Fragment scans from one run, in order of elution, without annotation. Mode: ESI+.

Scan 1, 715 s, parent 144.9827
(121.967,100.00),
(123.965,12.56),
(131.963,34.79),
(133.960,3.54),
(144.983,51.56)

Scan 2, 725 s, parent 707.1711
(124.080,5.00),
(141.018,3.23),
(151.017,4.35),
(152.961,5.32),
(207.030,3.71),
(210.020,2.90),
(223.067,4.35),
(271.108,4.84),
(300.879,3.06),
(356.071,3.06),
(357.076,3.71),
(361.024,3.06),
(371.106,5.00),
(375.110,3.23),
(403.006,4.35),
(443.361,2.74),
(498.371,3.23),
(539.932,3.87),
(565.013,3.23),
(575.657,5.16),
(705.516,2.74),
(707.170,100.00)

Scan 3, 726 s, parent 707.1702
(91.059,4.50),
(216.896,4.33),
(223.058,3.17),
(224.069,5.00),
(235.951,6.17),
(237.982,3.17),
(269.887,2.83),
(289.298,3.50),
(299.079,3.00),
(337.888,5.00),
(344.857,4.17),
(355.086,5.33),
(358.071,4.67),
(365.796,4.00),
(371.114,5.50),
(372.100,3.17),
(373.104,9.83),
(430.096,2.83),
(447.113,3.50),
(577.850,3.00),
(611.835,3.33),
(707.174,100.00)

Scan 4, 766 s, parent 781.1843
(133.005,2.35),
(208.034,4.61),
(266.032,2.26),
(279.983,2.35),
(282.049,3.01),
(299.069,4.43),
(301.056,3.39),
(302.052,2.64),
(356.075,2.35),
(360.044,2.45),
(371.092,4.43),
(372.098,13.75),
(373.097,8.66),
(429.083,2.82),
(430.090,3.20),
(431.092,4.14),
(445.123,2.92),
(521.141,3.20),
(641.533,3.01),
(761.666,2.54),
(779.483,7.25),
(781.188,100.00)

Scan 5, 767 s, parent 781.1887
(278.962,3.79),
(297.078,5.26),
(299.064,3.06),
(356.065,3.30),
(358.925,4.03),
(359.029,4.40),
(371.108,7.82),
(372.107,4.16),
(373.115,2.93),
(430.093,4.52),
(431.092,3.30),
(443.797,4.03),
(494.983,3.42),
(505.111,3.30),
(521.110,2.93),
(651.462,3.18),
(653.477,5.01),
(654.478,4.28),
(777.523,3.06),
(779.425,4.52),
(779.500,3.79),
(781.188,100.00)

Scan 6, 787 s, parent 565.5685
(172.007,4.10),
(177.066,4.96),
(281.299,16.75),
(282.280,100.00),
(282.313,5.98),
(283.284,30.25),
(291.157,5.98),
(295.122,3.76),
(299.303,4.79),
(300.309,9.74),
(309.336,11.28),
(310.311,89.55),
(311.313,13.84),
(312.322,5.81),
(327.340,33.15),
(395.204,3.59),
(403.237,3.59),
(419.214,3.59),
(478.041,4.79),
(524.039,3.59),
(562.885,4.79),
(565.571,60.84)

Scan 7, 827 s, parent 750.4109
(299.031,2.22),
(315.057,2.03),
(331.146,2.55),
(387.204,2.41),
(471.154,2.08),
(487.185,2.44),
(693.345,5.39),
(694.350,3.15),
(695.350,6.02),
(696.350,3.37),
(709.380,100.00),
(710.293,2.19),
(710.384,33.11),
(711.380,35.84),
(712.380,12.13)

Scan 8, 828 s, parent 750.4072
(219.092,3.95),
(471.150,4.01),
(693.347,11.35),
(694.356,4.91),
(695.348,5.04),
(709.381,100.00),
(710.385,40.28),
(711.381,46.75),
(712.380,15.09),
(713.392,4.29),
(750.415,2.18)

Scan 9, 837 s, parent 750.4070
(181.087,2.30),
(332.144,2.99),
(333.078,2.61),
(385.157,2.30),
(387.215,2.76),
(471.145,5.07),
(472.165,2.30),
(474.154,2.99),
(487.189,3.99),
(489.181,2.76),
(521.216,4.30),
(633.428,2.69),
(655.300,2.30),
(693.347,9.13),
(694.354,8.37),
(695.344,9.82),
(709.272,2.53),
(709.380,100.00),
(710.386,34.77),
(711.381,34.69),
(712.382,13.12),
(713.375,3.15)

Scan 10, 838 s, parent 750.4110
(199.030,7.19),
(209.068,7.42),
(251.147,6.96),
(279.202,6.73),
(325.067,7.89),
(393.073,5.80),
(471.151,8.59),
(473.161,5.80),
(487.185,7.89),
(507.195,6.73),
(523.212,10.91),
(629.473,6.73),
(653.362,7.19),
(693.354,23.21),
(694.362,15.08),
(695.360,7.19),
(696.345,8.36),
(709.378,100.00),
(710.388,48.49),
(711.384,42.46),
(712.382,10.44),
(748.528,8.82)

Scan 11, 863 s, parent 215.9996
(80.949,9.77),
(82.944,6.51),
(87.977,70.70),
(90.029,8.47),
(114.050,9.77),
(114.952,7.82),
(147.038,7.17),
(163.982,8.14),
(164.991,12.05),
(165.986,6.51),
(167.965,12.05),
(173.988,100.00),
(176.095,6.84),
(186.109,9.77),
(192.001,7.82),
(192.878,9.45),
(198.174,7.49),
(202.934,8.47),
(212.003,7.49),
(212.097,10.42),
(213.130,9.77),
(215.999,17.59)

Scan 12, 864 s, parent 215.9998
(80.943,8.68),
(87.977,100.00),
(90.975,27.17),
(124.087,6.41),
(127.048,5.28),
(140.961,8.68),
(173.991,94.73),
(174.956,6.79),
(175.983,10.57),
(201.106,4.15),
(213.024,10.57),
(213.153,14.72),
(216.001,7.55)

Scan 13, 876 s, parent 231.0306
(109.071,5.03),
(142.968,3.67),
(148.976,75.44),
(149.980,5.42),
(150.974,19.73),
(158.973,33.67),
(160.974,10.25),
(171.033,4.45),
(171.992,100.00),
(172.995,10.64),
(173.990,13.34),
(186.012,4.25),
(189.022,7.16),
(190.007,4.84),
(191.027,4.45),
(193.020,4.84),
(207.019,4.45),
(207.870,3.87),
(208.040,4.45),
(216.013,5.61),
(229.186,3.87),
(231.031,14.89)

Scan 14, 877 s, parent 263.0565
(121.966,8.17),
(131.963,12.02),
(138.992,7.69),
(144.981,60.60),
(149.973,11.54),
(178.999,5.29),
(181.001,87.01),
(182.008,12.50),
(183.001,34.62),
(190.995,37.01),
(192.999,10.10),
(204.021,100.00),
(205.018,21.15),
(206.015,15.87),
(261.081,5.77),
(263.054,19.71)

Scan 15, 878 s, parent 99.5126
(83.091,8.66),
(88.004,59.03),
(89.004,39.77),
(91.003,18.12),
(93.003,8.66),
(97.009,100.00),
(97.885,5.51),
(98.004,11.02)

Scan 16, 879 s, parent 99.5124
(78.998,22.62),
(79.996,11.25),
(83.996,3.86),
(84.996,6.32),
(88.004,57.86),
(89.002,28.08),
(93.001,2.14),
(94.941,4.18),
(97.010,100.00),
(98.004,17.36)

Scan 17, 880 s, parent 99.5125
(78.999,56.54),
(79.997,14.87),
(83.997,5.28),
(88.004,96.29),
(89.003,40.89),
(91.968,3.33),
(92.927,4.50),
(92.945,5.28),
(97.010,100.00),
(98.005,81.01)

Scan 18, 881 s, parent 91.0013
(78.999,18.96),
(79.997,11.33),
(80.929,2.44),
(84.994,2.97),
(87.004,7.95),
(88.005,100.00),
(89.002,41.11)

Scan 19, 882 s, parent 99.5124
(78.000,14.15),
(78.998,25.51),
(87.003,13.68),
(88.004,37.65),
(88.025,7.00),
(89.002,9.17),
(89.042,4.82),
(90.948,2.96),
(91.026,3.89),
(92.947,3.89),
(93.002,3.27),
(94.004,3.73),
(97.009,100.00),
(98.006,13.22)

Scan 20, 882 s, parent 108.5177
(77.998,52.25),
(82.000,17.42),
(86.006,14.05),
(87.004,100.00),
(88.006,17.98),
(90.945,6.74),
(96.008,29.22),
(98.014,66.85),
(98.942,8.99),
(99.949,7.87),
(100.939,9.55),
(105.014,16.30)

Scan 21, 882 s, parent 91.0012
(79.000,35.03),
(79.016,8.03),
(79.996,7.87),
(83.995,3.55),
(84.946,3.86),
(84.999,6.33),
(85.023,4.63),
(87.005,10.19),
(88.004,100.00),
(89.003,39.97)

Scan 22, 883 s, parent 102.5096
(79.017,52.00),
(81.995,10.77),
(83.002,5.24),
(85.005,4.11),
(85.991,4.96),
(88.023,100.00),
(88.047,2.83),
(91.000,34.28),
(92.000,14.87),
(92.956,2.97),
(93.957,4.25),
(94.985,3.54),
(97.028,26.49),
(98.008,2.55),
(99.006,4.96),
(100.009,16.00),
(100.033,10.06)

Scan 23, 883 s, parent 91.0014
(76.018,6.82),
(77.998,16.94),
(78.999,26.34),
(79.017,14.12),
(79.996,6.59),
(87.003,20.00),
(88.006,100.00),
(89.003,20.95)

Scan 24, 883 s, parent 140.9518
(83.930,5.16),
(84.961,3.25),
(85.945,4.40),
(90.949,3.25),
(96.975,4.40),
(98.898,3.44),
(98.952,5.55),
(98.977,19.89),
(112.962,7.46),
(114.982,3.44),
(115.984,7.07),
(116.909,4.21),
(116.941,5.35),
(116.987,15.30),
(118.943,4.97),
(126.940,3.82),
(128.953,7.07),
(129.956,3.44),
(130.971,7.46),
(131.951,3.63),
(138.947,3.63),
(140.952,100.00)

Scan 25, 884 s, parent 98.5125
(77.998,10.50),
(79.019,4.07),
(82.998,5.64),
(85.026,4.07),
(86.868,3.60),
(87.004,100.00),
(88.005,18.65),
(95.034,5.17),
(96.010,48.44),
(96.102,2.66),
(97.011,28.37)

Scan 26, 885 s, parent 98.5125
(77.999,20.53),
(85.972,3.33),
(86.006,11.23),
(87.006,100.00),
(88.005,14.04),
(88.022,16.66),
(89.965,5.79),
(96.009,52.78),
(96.867,3.68),
(97.008,30.71)

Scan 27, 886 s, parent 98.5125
(77.002,5.72),
(77.998,7.97),
(82.999,2.25),
(83.997,2.81),
(86.003,5.63),
(87.005,100.00),
(88.005,6.00),
(88.020,2.72),
(88.951,2.06),
(90.006,2.81),
(95.007,3.56),
(96.010,51.22)

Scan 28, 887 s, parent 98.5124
(78.000,13.26),
(86.007,5.14),
(87.005,100.00),
(87.067,2.03),
(88.004,11.23),
(88.025,6.57),
(90.948,3.34),
(91.010,4.06),
(95.012,3.46),
(96.010,33.11),
(97.008,16.37)

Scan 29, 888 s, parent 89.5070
(77.000,2.50),
(77.999,34.81),
(79.017,3.15),
(82.997,6.47),
(86.010,4.54),
(87.004,100.00),
(88.004,7.37)

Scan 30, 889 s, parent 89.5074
(77.999,21.12),
(86.007,6.01),
(87.004,100.00),
(88.006,2.08)

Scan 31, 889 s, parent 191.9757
(99.001,7.28),
(100.941,8.18),
(105.962,87.74),
(107.966,12.73),
(114.973,12.27),
(123.983,13.18),
(132.930,8.18),
(132.958,10.00),
(133.961,14.09),
(139.970,9.55),
(140.927,7.73),
(143.992,10.46),
(146.986,15.00),
(149.951,90.48),
(151.947,59.08),
(167.964,100.00),
(169.956,48.19),
(173.959,9.09),
(175.968,10.46),
(176.976,10.46),
(183.928,14.55),
(191.976,19.09)

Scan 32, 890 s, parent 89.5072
(78.000,15.30),
(86.005,4.86),
(87.004,100.00),
(88.007,2.57)

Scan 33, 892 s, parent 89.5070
(77.999,20.84),
(82.996,2.99),
(86.006,7.44),
(87.004,100.00),
(88.004,2.05)

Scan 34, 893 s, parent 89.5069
(77.999,16.86),
(86.007,4.54),
(87.004,100.00),
(88.003,2.53)

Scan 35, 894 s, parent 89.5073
(77.999,14.53),
(82.996,2.85),
(86.007,4.36),
(87.004,100.00),
(88.005,2.04)

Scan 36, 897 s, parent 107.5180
(77.000,4.52),
(77.999,25.49),
(79.940,2.50),
(81.937,2.62),
(82.998,7.86),
(86.007,4.28),
(87.005,100.00),
(89.943,3.33),
(90.935,2.26),
(90.946,2.38),
(91.041,2.62),
(96.008,5.83),
(97.954,2.62),
(99.948,19.64),
(105.016,3.69)

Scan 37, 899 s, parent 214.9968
(74.955,10.76),
(84.960,21.97),
(90.947,17.93),
(111.982,10.76),
(115.962,12.56),
(116.929,11.66),
(118.943,13.00),
(132.961,100.00),
(136.940,12.56),
(149.960,44.38),
(150.950,12.56),
(150.970,40.80),
(158.948,10.31),
(159.984,14.36),
(167.974,13.00),
(167.990,13.00),
(168.929,11.21),
(171.991,12.11),
(173.966,26.46),
(183.923,17.49),
(191.976,50.68),
(197.888,10.31)

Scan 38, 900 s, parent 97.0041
(74.940,5.13),
(78.000,17.94),
(86.005,5.13),
(87.005,100.00),
(90.948,21.94)

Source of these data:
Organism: Citrus sinensis
Acquired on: maXis 4G
Preparation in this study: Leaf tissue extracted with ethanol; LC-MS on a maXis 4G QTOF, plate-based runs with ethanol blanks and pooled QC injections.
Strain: Valencia orange
Extract: ethanol
Material: leaf
Data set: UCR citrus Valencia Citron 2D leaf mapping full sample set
